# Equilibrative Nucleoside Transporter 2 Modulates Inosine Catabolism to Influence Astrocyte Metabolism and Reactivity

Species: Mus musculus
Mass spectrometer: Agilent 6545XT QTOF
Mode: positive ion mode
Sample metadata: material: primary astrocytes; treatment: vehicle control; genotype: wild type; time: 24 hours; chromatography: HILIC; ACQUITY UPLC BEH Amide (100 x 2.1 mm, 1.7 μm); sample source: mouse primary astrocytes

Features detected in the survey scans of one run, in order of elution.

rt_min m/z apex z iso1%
7.28 789.883 4.9e2 - -
7.28 113.115 3.1e2 - -
7.29 90.110 3.6e2 - -
7.29 105.954 3.5e2 - -
7.30 429.239 2.9e2 - -
7.32 781.063 4.2e2 - -
7.32 250.986 3.2e2 - -
7.32 251.981 3.2e2 - -
7.33 122.096 3.1e2 - -
7.33 128.070 2.9e2 - -
7.34 225.131 6.4e2 - -
7.34 437.097 3.9e2 - -
7.34 84.045 2.6e2 - -
7.37 91.054 4.7e2 - -
7.39 232.164 4.2e2 - -
7.39 165.054 2.7e2 - -
7.40 123.055 2.9e2 - -
7.40 370.252 4.7e2 - -
7.44 706.082 1.2e3 - -
7.44 618.073 9.8e2 - -
7.44 617.948 8.2e2 - -
7.44 988.510 4.5e2 - -
7.44 109.076 4.5e2 - -
7.44 109.065 3.8e2 - -
7.45 706.225 8.7e2 - -
7.45 988.109 8.3e2 - -
7.45 823.426 6.7e2 3 139
7.45 618.200 6.7e2 - -
7.45 823.928 6.6e2 - -
7.45 988.312 6.5e2 - -
7.45 617.824 6.2e2 - -
7.45 218.185 4.0e2 - -
7.45 988.708 3.9e2 - -
7.45 139.075 2.9e2 - -
7.45 84.045 2.6e2 - -
7.45 823.593 9.0e2 - -
7.45 706.367 8.6e2 - -
7.45 705.940 6.7e2 - -
7.45 987.909 6.6e2 - -
7.46 103.086 5.5e2 - -
7.46 109.101 4.6e2 - -
7.47 104.071 9.6e2 - -
7.48 111.080 5.1e2 - -
7.48 132.076 3.8e2 - -
7.48 156.148 3.6e2 - -
7.48 113.115 3.2e2 - -
7.49 127.074 3.7e2 - -
7.49 176.875 3.2e2 - -
7.49 250.986 3.1e2 - -
7.51 299.207 4.6e2 - -
7.51 79.054 3.7e2 - -
7.51 90.110 3.5e2 - -
7.51 124.077 3.1e2 - -
7.54 122.081 1.3e3 - -
7.55 109.064 3.9e2 - -
7.55 218.185 3.0e2 - -
7.56 143.154 7.7e2 - -
7.56 746.677 4.5e2 - -
7.57 597.945 5.1e2 - -
7.57 375.097 4.6e2 - -
7.58 747.180 8.6e2 - -
7.58 281.048 4.2e2 - -
7.58 597.542 3.6e2 - -
7.59 713.503 1.4e3 - -
7.59 736.213 9.1e2 - -
7.59 85.910 8.9e2 - -
7.59 694.926 3.3e2 - -
7.60 1005.693 1.3e3 1 28
7.60 621.946 1.3e3 - -
7.60 1005.492 1.3e3 1 29
7.60 721.360 1.2e3 - -
7.60 715.642 1.2e3 - -
7.60 724.789 1.1e3 - -
7.60 1030.094 1.0e3 - -
7.60 746.927 9.9e2 2 50
7.60 1000.691 9.6e2 - -
7.60 715.787 9.5e2 - -
7.60 1005.893 9.0e2 - -
7.60 721.503 8.5e2 - -
7.60 736.354 7.8e2 - -
7.60 712.787 7.6e2 1 70
7.60 735.785 7.4e2 - -
7.60 724.644 7.3e2 - -
7.60 838.080 6.6e2 3 92
7.60 1006.093 6.4e2 - -
7.60 730.795 6.1e2 - -
7.60 1247.118 6.1e2 2 85
7.60 838.246 5.9e2 - -
7.60 597.744 5.8e2 - -
7.60 1035.291 5.1e2 - -
7.60 721.644 5.0e2 - -
7.60 739.642 4.8e2 - -
7.60 1009.297 4.7e2 - -
7.60 624.567 4.6e2 - -
7.60 826.258 4.3e2 - -
7.60 724.361 3.9e2 - -
7.60 844.915 3.9e2 3 143
7.60 718.925 3.8e2 - -
7.60 747.065 3.4e2 - -
7.60 1018.894 2.8e2 - -
7.60 834.245 1.4e3 3 131
7.60 841.084 1.4e3 3 92
7.60 624.066 1.3e3 - -
7.60 858.247 1.1e3 3 161
7.60 831.418 1.1e3 1 80
7.60 840.917 1.1e3 3 117
7.60 735.928 1.0e3 - -
7.60 1029.893 1.0e3 - -
7.60 623.941 9.8e2 2 63
7.60 1030.292 9.6e2 - -
7.60 1005.291 8.9e2 - -
7.60 713.647 8.8e2 - -
7.60 1029.693 8.4e2 1 49
7.60 716.071 8.2e2 - -
7.60 1241.124 7.6e2 - -
7.60 1014.097 7.5e2 - -
7.60 1014.497 6.8e2 - -
7.60 1246.870 6.8e2 2 78
7.60 1014.297 6.6e2 - -
7.60 845.082 6.4e2 3 121
7.60 1013.495 6.1e2 - -
7.60 858.080 5.8e2 3 229
7.60 1035.090 5.8e2 - -
7.60 1009.096 5.8e2 - -
7.60 1008.895 5.7e2 - -
7.60 720.787 5.7e2 1 60
7.60 1013.697 5.4e2 1 95
7.60 715.067 5.3e2 - -
7.60 855.578 5.3e2 - -
7.60 718.641 5.1e2 - -
7.60 739.500 4.9e2 - -
7.60 1034.894 4.9e2 - -
7.60 1009.697 4.7e2 - -
7.60 731.081 4.7e2 - -
7.60 736.499 4.5e2 - -
7.60 1013.897 4.4e2 1 66
7.60 718.498 4.3e2 - -
7.60 111.080 4.2e2 - -
7.60 1009.498 4.1e2 - -
7.60 852.592 3.8e2 - -
7.60 855.412 3.7e2 - -
7.60 869.920 3.6e2 - -
7.60 1034.490 3.5e2 - -
7.60 1034.290 3.4e2 - -
7.60 725.218 3.3e2 - -
7.60 1012.896 3.2e2 - -
7.61 715.213 1.3e3 1 49
7.61 624.191 1.2e3 - -
7.61 736.070 1.2e3 - -
7.61 624.316 1.1e3 - -
7.61 724.931 7.1e2 - -
7.61 1030.492 5.8e2 - -
7.61 1013.297 5.3e2 - -
7.61 875.739 4.8e2 - -
7.61 1029.490 4.8e2 - -
7.61 862.581 4.7e2 3 84
7.61 1034.693 4.1e2 - -
7.61 1026.488 4.0e2 - -
7.61 862.413 3.7e2 3 186
7.61 718.359 3.1e2 - -
7.62 715.931 5.7e2 - -
7.62 1026.289 5.0e2 - -
7.62 857.470 4.7e2 - -
7.62 871.409 3.9e2 - -
7.62 730.652 3.5e2 - -
7.62 779.337 3.5e2 - -
7.62 716.644 3.2e2 - -
7.62 780.884 2.9e2 - -
7.62 155.069 2.8e2 - -
7.63 724.504 5.7e2 - -
7.64 857.573 3.7e2 - -
7.65 679.211 5.5e2 - -
7.65 950.088 5.5e2 - -
7.65 950.690 4.5e2 - -
7.65 678.922 7.0e2 - -
7.65 679.354 6.6e2 - -
7.65 792.410 6.5e2 - -
7.65 73.085 4.8e2 - -
7.65 180.998 3.4e2 - -
7.65 153.091 3.2e2 - -
7.65 205.035 2.6e2 - -
7.66 792.076 1.1e3 2 64
7.66 791.909 7.8e2 3 154
7.66 950.489 7.5e2 - -
7.66 950.288 7.4e2 - -
7.67 679.067 6.0e2 - -
7.67 172.181 4.0e2 - -
7.69 152.070 2.5e2 - -
7.70 82.914 5.1e2 - -
7.70 130.159 4.4e2 - -
7.70 997.102 4.4e2 - -
7.70 714.810 3.9e2 - -
7.70 147.169 3.2e2 - -
7.71 712.792 7.8e2 - -
7.71 483.273 6.2e2 - -
7.71 144.102 3.8e2 - -
7.71 997.303 3.5e2 - -
7.71 122.096 2.7e2 - -
7.72 830.587 1.2e3 3 129
7.72 996.701 8.3e2 - -
7.72 623.318 8.2e2 - -
7.72 996.501 7.4e2 - -
7.72 623.443 6.5e2 - -
7.72 714.559 4.3e2 - -
7.72 955.185 3.3e2 - -
7.73 712.649 1.0e3 - -
7.73 996.902 7.8e2 - -
7.73 711.932 7.4e2 - -
7.73 623.193 5.4e2 2 57
7.74 79.054 3.4e2 - -
7.74 830.420 3.0e2 - -
7.75 108.080 3.2e2 - -
7.75 100.076 2.7e2 - -
7.76 251.982 2.9e2 - -
7.77 152.070 3.5e2 - -
7.78 111.080 4.5e2 - -
7.78 399.346 3.9e2 - -
7.79 165.054 3.5e2 - -
7.80 127.074 3.5e2 - -
7.80 153.091 3.2e2 - -
7.80 125.071 4.3e2 - -
7.80 122.096 2.7e2 - -
7.84 99.099 4.3e2 - -
7.84 251.982 2.7e2 - -
7.87 421.328 3.1e2 - -
7.89 119.087 3.3e2 - -
7.90 111.080 5.5e2 - -
7.90 105.954 3.4e2 - -
7.90 127.075 3.2e2 - -
7.91 781.336 3.4e2 - -
7.92 250.986 3.8e2 - -
7.93 100.076 3.4e2 - -
7.95 715.060 2.9e2 - -
7.95 155.069 3.5e2 - -
7.95 124.076 2.7e2 - -
7.98 147.168 3.1e2 - -
8.00 73.085 4.5e2 - -
8.01 716.642 3.4e2 - -
8.01 716.391 3.1e2 - -
8.01 123.055 2.8e2 - -
8.02 783.151 3.9e2 - -
8.02 90.110 2.6e2 - -
8.03 183.101 2.6e2 - -
8.04 716.474 7.9e2 - -
8.04 859.668 5.3e2 - -
8.04 716.560 4.8e2 - -
8.04 139.075 3.9e2 - -
8.04 137.096 2.7e2 - -
8.05 779.337 1.5e3 - -
8.05 857.270 1.4e3 - -
8.05 1071.585 1.1e3 - -
8.05 1224.380 4.2e2 - -
8.05 781.242 3.4e2 - -
8.06 781.790 6.7e2 - -
8.06 957.405 5.7e2 - -
8.06 1224.523 5.0e2 - -
8.06 716.726 3.8e2 - -
8.06 125.071 3.1e2 - -
8.07 952.187 8.0e2 1 83
8.07 781.427 5.9e2 - -
8.07 251.982 3.6e2 - -
8.08 1074.332 5.4e2 - -
8.08 1071.960 5.0e2 - -
8.08 957.294 4.2e2 - -
8.08 1071.085 3.8e2 - -
8.09 955.298 7.6e2 - -
8.09 1224.666 4.7e2 - -
8.09 144.102 3.0e2 - -
8.09 857.370 1.3e3 - -
8.09 715.061 5.0e2 - -
8.09 859.769 4.6e2 - -
8.09 1074.457 4.5e2 - -
8.09 783.059 3.6e2 - -
8.10 714.476 8.1e2 2 108
8.10 955.409 6.2e2 - -
8.10 1224.810 3.3e2 - -
8.10 156.147 3.1e2 - -
8.10 90.110 2.8e2 - -
8.11 954.963 1.3e3 - -
8.11 1071.835 8.4e2 - -
8.11 1074.207 6.2e2 - -
8.11 956.738 4.6e2 - -
8.11 955.520 4.5e2 - -
8.11 1074.081 4.5e2 2 80
8.11 659.823 4.2e2 - -
8.11 715.144 4.1e2 - -
8.11 1224.237 3.3e2 - -
8.12 857.771 7.1e2 - -
8.12 1072.087 4.9e2 - -
8.12 857.871 4.5e2 - -
8.13 955.075 1.1e3 - -
8.13 716.640 4.2e2 - -
8.14 857.571 1.2e3 - -
8.14 1071.334 8.0e2 - -
8.14 781.519 7.9e2 - -
8.14 909.940 6.4e2 - -
8.14 779.246 6.1e2 - -
8.14 859.569 5.2e2 - -
8.14 957.071 4.7e2 - -
8.14 781.336 5.2e2 - -
8.14 957.517 4.7e2 - -
8.14 819.048 4.1e2 - -
8.15 714.560 1.1e3 - -
8.15 955.186 9.8e2 - -
8.15 857.170 8.4e2 - -
8.15 819.147 4.8e2 - -
8.15 953.301 3.5e2 - -
8.15 744.585 2.7e2 - -
8.16 714.643 1.5e3 - -
8.16 781.609 7.9e2 - -
8.16 1071.209 5.9e2 - -
8.16 909.717 4.8e2 - -
8.17 1071.460 1.1e3 - -
8.17 953.077 9.8e2 - -
8.17 779.975 7.9e2 - -
8.17 954.741 6.5e2 - -
8.17 716.476 3.9e2 - -
8.17 79.054 3.8e2 - -
8.17 153.091 3.1e2 - -
8.18 779.884 1.3e3 - -
8.18 956.627 4.5e2 3 106
8.18 909.827 4.5e2 3 100
8.18 818.947 3.0e2 - -
8.19 857.470 1.3e3 - -
8.19 714.894 9.4e2 - -
8.19 1071.710 9.2e2 - -
8.19 714.392 5.2e2 - -
8.19 910.273 3.6e2 - -
8.19 783.239 3.3e2 - -
8.20 780.064 6.9e2 - -
8.20 1071.083 2.8e2 - -
8.21 910.051 5.4e2 - -
8.21 180.998 3.2e2 - -
8.22 857.671 9.3e2 - -
8.22 781.700 6.6e2 - -
8.22 957.183 5.0e2 - -
8.22 128.070 3.9e2 - -
8.22 716.639 3.5e2 - -
8.22 152.070 3.5e2 - -
8.22 218.185 3.3e2 - -
8.23 1074.583 3.4e2 - -
8.24 109.064 3.7e2 - -
8.24 716.390 3.5e2 - -
8.24 715.061 5.4e2 - -
8.24 781.882 4.0e2 - -
8.25 954.852 8.3e2 - -
8.26 956.849 4.8e2 - -
8.26 108.080 4.1e2 - -
8.26 304.898 3.6e2 - -
8.26 100.075 2.5e2 - -
8.27 859.466 4.5e2 - -
8.28 780.066 3.8e2 - -
8.29 315.239 5.3e2 - -
8.29 127.074 3.0e2 - -
8.33 421.328 3.3e2 - -
8.34 111.080 5.7e2 - -
8.34 781.700 4.0e2 - -
8.35 115.076 4.2e2 - -
8.38 218.185 2.7e2 - -
8.39 200.094 5.5e2 - -
8.39 714.894 3.6e2 - -
8.41 90.110 3.4e2 - -
8.41 153.091 3.1e2 - -
8.41 147.168 2.7e2 - -
8.43 105.953 2.9e2 - -
8.44 235.060 3.4e2 - -
8.44 139.075 3.5e2 - -
8.45 127.074 3.2e2 - -
8.48 205.034 2.8e2 - -
8.49 108.080 3.2e2 - -
8.50 90.110 3.0e2 - -
8.51 137.097 2.7e2 - -
8.52 826.854 6.4e2 - -
8.52 99.099 5.2e2 - -
8.53 165.054 2.8e2 - -
8.54 250.985 4.4e2 - -
8.54 826.934 4.1e2 - -
8.54 79.054 3.3e2 - -
8.54 375.097 3.1e2 - -
8.54 183.102 3.5e2 - -
8.55 73.085 5.0e2 - -
8.55 125.071 3.0e2 - -
8.56 902.019 4.8e2 - -
8.56 827.019 3.8e2 - -
8.56 992.319 3.5e2 - -
8.57 109.064 4.2e2 - -
8.58 991.919 4.7e2 - -
8.58 210.196 3.4e2 - -
8.58 139.075 3.4e2 - -
8.59 826.682 3.4e2 - -
8.59 827.099 3.1e2 - -
8.59 108.080 3.1e2 - -
8.59 992.019 4.8e2 - -
8.60 901.836 4.6e2 - -
8.61 901.929 3.8e2 - -
8.62 152.070 2.9e2 - -
8.64 992.120 6.4e2 - -
8.64 129.101 3.0e2 - -
8.65 205.035 3.6e2 - -
8.66 992.219 4.1e2 - -
